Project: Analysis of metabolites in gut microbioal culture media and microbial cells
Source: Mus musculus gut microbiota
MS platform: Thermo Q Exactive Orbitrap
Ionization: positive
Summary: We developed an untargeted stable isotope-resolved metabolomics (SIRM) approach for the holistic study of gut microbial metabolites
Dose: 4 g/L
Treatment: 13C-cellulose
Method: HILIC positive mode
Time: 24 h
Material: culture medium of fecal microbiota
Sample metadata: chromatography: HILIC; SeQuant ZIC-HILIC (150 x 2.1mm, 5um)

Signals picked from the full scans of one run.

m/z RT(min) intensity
208.060 6.23 1.2e6
348.122 6.23 1.1e6
333.111 6.23 1.0e6
399.070 6.23 9.8e5
168.065 6.23 9.7e5
198.033 6.23 9.2e5
278.134 6.23 9.0e5
304.033 6.23 8.1e5
256.092 6.23 7.9e5
717.284 6.23 7.7e5
267.108 6.23 7.6e5
364.152 6.23 7.4e5
341.028 6.23 7.2e5
161.038 6.23 6.8e5
265.093 6.23 6.8e5
459.218 6.23 6.8e5
269.149 6.23 6.4e5
314.170 6.23 5.7e5
318.165 6.23 5.5e5
296.124 6.23 5.3e5
154.086 6.23 5.2e5
354.165 6.23 5.2e5
398.012 6.23 5.2e5
518.245 6.23 5.1e5
332.181 6.23 5.1e5
419.158 6.23 4.9e5
240.097 6.23 4.9e5
281.113 6.23 4.8e5
202.017 6.25 5.6e6
198.025 6.25 5.2e6
139.050 6.25 4.4e6
275.102 6.25 3.6e6
132.011 6.25 3.5e6
381.187 6.25 3.3e6
259.074 6.25 3.3e6
154.050 6.25 3.2e6
450.135 6.25 2.9e6
177.033 6.25 2.8e6
231.110 6.25 2.5e6
196.060 6.25 2.3e6
